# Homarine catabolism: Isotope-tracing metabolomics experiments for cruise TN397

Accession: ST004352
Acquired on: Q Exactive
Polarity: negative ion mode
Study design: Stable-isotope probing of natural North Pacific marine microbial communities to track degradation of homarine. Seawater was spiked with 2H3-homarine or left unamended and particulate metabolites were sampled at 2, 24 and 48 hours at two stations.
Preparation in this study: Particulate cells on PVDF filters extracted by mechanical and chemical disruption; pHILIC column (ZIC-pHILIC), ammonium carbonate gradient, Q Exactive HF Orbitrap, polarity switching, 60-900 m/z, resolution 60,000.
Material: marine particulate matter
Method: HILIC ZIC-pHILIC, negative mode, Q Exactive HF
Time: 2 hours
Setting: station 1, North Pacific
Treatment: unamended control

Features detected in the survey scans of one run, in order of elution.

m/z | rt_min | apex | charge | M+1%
61.998 | 3.91 | 1.8e5 | - | -
151.006 | 3.93 | 9.4e4 | - | -
61.978 | 3.94 | 2.4e5 | - | -
109.941 | 3.94 | 1.0e5 | - | -
228.089 | 3.94 | 9.0e4 | - | -
227.105 | 3.94 | 7.8e4 | - | -
100.003 | 3.94 | 6.1e4 | - | -
215.074 | 3.97 | 1.3e5 | - | -
283.264 | 3.99 | 6.1e5 | - | -
115.006 | 4.00 | 8.9e4 | - | -
62.012 | 4.03 | 5.1e5 | - | -
117.020 | 4.03 | 1.1e5 | - | -
147.030 | 4.03 | 1.0e5 | - | -
187.073 | 4.03 | 8.1e4 | - | -
61.978 | 4.05 | 3.6e5 | - | -
84.008 | 4.05 | 2.4e5 | - | -
85.028 | 4.06 | 3.6e5 | - | -
211.074 | 4.06 | 1.3e5 | - | -
114.935 | 4.06 | 1.2e5 | - | -
88.003 | 4.06 | 1.2e5 | - | -
174.067 | 4.06 | 1.1e5 | - | -
183.067 | 4.06 | 9.8e4 | - | -
100.984 | 4.06 | 9.8e4 | - | -
146.965 | 4.11 | 2.8e5 | - | -
214.081 | 4.11 | 1.1e5 | - | -
124.983 | 4.11 | 9.8e4 | - | -
154.087 | 4.13 | 1.2e5 | - | -
76.987 | 4.14 | 4.2e5 | - | -
273.077 | 4.14 | 2.0e5 | - | -
208.110 | 4.14 | 1.3e5 | - | -
89.013 | 4.16 | 3.3e5 | - | -
216.089 | 4.16 | 1.6e5 | - | -
146.046 | 4.16 | 1.2e5 | - | -
243.100 | 4.16 | 8.5e4 | - | -
61.978 | 4.17 | 4.7e5 | - | -
108.019 | 4.17 | 3.7e5 | - | -
123.019 | 4.17 | 1.4e5 | - | -
120.019 | 4.17 | 1.3e5 | - | -
129.018 | 4.17 | 1.1e5 | - | -
201.078 | 4.17 | 1.0e5 | - | -
73.028 | 4.19 | 4.4e5 | - | -
62.114 | 4.19 | 1.8e5 | - | -
222.063 | 4.19 | 1.6e5 | - | -
61.942 | 4.19 | 1.4e5 | - | -
61.036 | 4.19 | 1.4e5 | - | -
110.024 | 4.19 | 9.5e4 | - | -
61.951 | 4.19 | 9.2e4 | - | -
125.071 | 4.19 | 7.7e4 | - | -
188.094 | 4.21 | 1.4e5 | - | -
142.040 | 4.21 | 1.2e5 | - | -
93.045 | 4.21 | 1.1e5 | - | -
204.089 | 4.21 | 9.9e4 | - | -
115.050 | 4.21 | 9.7e4 | - | -
139.050 | 4.21 | 9.0e4 | - | -
129.055 | 4.21 | 8.3e4 | - | -
115.006 | 4.21 | 7.9e4 | - | -
249.970 | 4.22 | 2.6e5 | - | -
80.024 | 4.22 | 1.1e5 | - | -
72.008 | 4.25 | 1.4e5 | - | -
151.006 | 4.25 | 8.8e4 | - | -
93.008 | 4.27 | 4.0e5 | - | -
74.024 | 4.27 | 2.2e5 | - | -
134.054 | 4.27 | 6.0e4 | - | -
155.036 | 4.28 | 1.3e5 | - | -
115.029 | 4.28 | 1.2e5 | - | -
85.040 | 4.28 | 1.1e5 | - | -
131.043 | 4.28 | 7.9e4 | - | -
159.030 | 4.28 | 6.4e4 | - | -
147.067 | 4.30 | 6.3e5 | - | -
122.035 | 4.30 | 5.6e5 | - | -
123.067 | 4.30 | 2.2e5 | - | -
185.083 | 4.30 | 1.7e5 | - | -
117.020 | 4.30 | 1.4e5 | - | -
133.059 | 4.30 | 1.3e5 | - | -
210.078 | 4.30 | 1.2e5 | - | -
188.057 | 4.30 | 8.7e4 | - | -
137.071 | 4.30 | 8.0e4 | - | -
112.051 | 4.30 | 7.9e4 | - | -
218.105 | 4.30 | 6.5e4 | - | -
170.047 | 4.30 | 6.1e4 | - | -
110.071 | 4.30 | 5.7e4 | - | -
76.987 | 4.31 | 4.8e5 | - | -
134.071 | 4.31 | 3.8e5 | - | -
156.056 | 4.31 | 1.2e5 | - | -
199.073 | 4.31 | 9.2e4 | - | -
176.082 | 4.31 | 8.8e4 | - | -
179.057 | 4.31 | 6.5e4 | - | -
187.098 | 4.31 | 5.5e4 | - | -
178.062 | 4.31 | 5.0e4 | - | -
151.051 | 4.31 | 4.9e4 | - | -
150.030 | 4.37 | 7.5e4 | - | -
61.017 | 4.39 | 4.9e5 | - | -
105.982 | 4.40 | 8.4e4 | - | -
249.177 | 4.40 | 6.4e4 | - | -
132.039 | 4.40 | 5.4e4 | - | -
106.097 | 4.40 | 5.1e4 | - | -
200.057 | 4.42 | 5.4e4 | - | -
191.057 | 4.42 | 4.9e4 | - | -
249.098 | 4.44 | 6.3e4 | - | -
115.014 | 4.44 | 4.7e4 | - | -
91.039 | 4.47 | 7.2e4 | - | -
227.202 | 4.48 | 5.5e4 | - | -
147.056 | 4.50 | 5.9e4 | - | -
112.014 | 4.51 | 6.8e4 | - | -
154.947 | 4.51 | 6.2e4 | - | -
311.169 | 4.51 | 5.9e4 | - | -
164.071 | 4.53 | 1.5e5 | - | -
211.074 | 4.54 | 8.5e4 | - | -
93.020 | 4.54 | 7.5e4 | - | -
199.170 | 4.54 | 6.2e4 | - | -
158.007 | 4.56 | 2.9e5 | - | -
214.080 | 4.56 | 1.1e5 | - | -
117.020 | 4.56 | 1.1e5 | - | -
68.024 | 4.56 | 9.3e4 | - | -
176.057 | 4.56 | 7.7e4 | - | -
293.176 | 4.56 | 7.0e4 | - | -
243.100 | 4.56 | 5.7e4 | - | -
61.027 | 4.59 | 9.9e4 | - | -
117.091 | 4.59 | 6.6e4 | - | -
152.082 | 4.59 | 5.0e4 | - | -
78.918 | 4.61 | 5.9e4 | - | -
249.178 | 4.61 | 5.2e4 | - | -
228.070 | 4.61 | 5.0e4 | - | -
238.127 | 4.61 | 4.8e4 | - | -
79.956 | 4.62 | 1.0e5 | - | -
82.960 | 4.62 | 7.2e4 | - | -
61.998 | 4.65 | 1.2e5 | - | -
117.019 | 4.65 | 8.9e4 | - | -
248.766 | 4.65 | 8.2e4 | - | -
116.933 | 4.65 | 5.3e4 | - | -
210.059 | 4.67 | 2.0e5 | - | -
200.057 | 4.67 | 7.4e4 | - | -
182.047 | 4.67 | 6.0e4 | - | -
137.054 | 4.67 | 5.8e4 | - | -
105.982 | 4.67 | 5.7e4 | - | -
159.030 | 4.67 | 5.4e4 | - | -
132.019 | 4.67 | 5.2e4 | - | -
241.084 | 4.67 | 4.8e4 | - | -
92.049 | 4.68 | 1.4e5 | - | -
110.071 | 4.68 | 6.3e4 | - | -
117.055 | 4.68 | 6.0e4 | - | -
139.062 | 4.68 | 4.9e4 | - | -
227.105 | 4.71 | 5.4e4 | - | -
101.023 | 4.73 | 7.5e4 | - | -
61.027 | 4.74 | 9.4e4 | - | -
172.121 | 4.74 | 6.6e4 | - | -
235.954 | 4.74 | 6.0e4 | - | -
97.003 | 4.76 | 5.7e4 | - | -
171.138 | 4.79 | 6.4e4 | - | -
96.019 | 4.80 | 9.1e4 | - | -
78.918 | 4.80 | 6.9e4 | - | -
124.059 | 4.80 | 5.1e4 | - | -
61.037 | 4.82 | 1.2e5 | - | -
116.927 | 4.82 | 9.8e4 | - | -
227.202 | 4.83 | 5.0e4 | - | -
126.904 | 4.83 | 4.7e4 | - | -
61.036 | 4.85 | 1.3e5 | - | -
138.019 | 4.85 | 8.2e4 | - | -
77.968 | 4.85 | 5.9e4 | - | -
230.105 | 4.85 | 5.3e4 | - | -
251.105 | 4.85 | 5.3e4 | - | -
61.018 | 4.86 | 4.6e5 | - | -
61.001 | 4.86 | 2.3e5 | - | -
248.766 | 4.88 | 7.5e4 | - | -
211.912 | 4.88 | 7.0e4 | - | -
134.054 | 4.88 | 6.7e4 | - | -
249.178 | 4.88 | 5.6e4 | - | -
193.073 | 4.89 | 6.4e4 | - | -
137.071 | 4.89 | 5.9e4 | - | -
121.028 | 4.91 | 1.6e5 | - | -
119.048 | 4.91 | 5.0e4 | - | -
133.040 | 4.92 | 2.1e5 | - | -
119.060 | 4.92 | 1.8e5 | - | -
94.040 | 4.92 | 1.7e5 | - | -
183.067 | 4.92 | 1.2e5 | - | -
204.089 | 4.92 | 1.2e5 | - | -
125.071 | 4.92 | 1.1e5 | - | -
201.089 | 4.92 | 9.5e4 | - | -
150.030 | 4.92 | 9.1e4 | - | -
178.062 | 4.92 | 8.2e4 | - | -
191.057 | 4.92 | 7.8e4 | - | -
154.061 | 4.92 | 7.5e4 | - | -
158.035 | 4.92 | 7.3e4 | - | -
176.094 | 4.92 | 5.9e4 | - | -
243.100 | 4.92 | 5.6e4 | - | -
205.073 | 4.92 | 5.5e4 | - | -
129.091 | 4.96 | 9.8e4 | - | -
238.128 | 4.97 | 5.6e4 | - | -
171.138 | 5.00 | 6.8e4 | - | -
85.003 | 5.00 | 6.3e4 | - | -
117.091 | 5.00 | 5.6e4 | - | -
61.222 | 5.00 | 4.6e4 | - | -
207.066 | 5.02 | 6.9e4 | - | -
176.057 | 5.03 | 5.7e4 | - | -
239.113 | 5.03 | 4.8e4 | - | -
61.027 | 5.05 | 1.1e5 | - | -
199.170 | 5.05 | 6.7e4 | - | -
221.155 | 5.05 | 5.9e4 | - | -
222.970 | 5.06 | 5.3e4 | - | -
63.991 | 5.08 | 5.6e4 | - | -
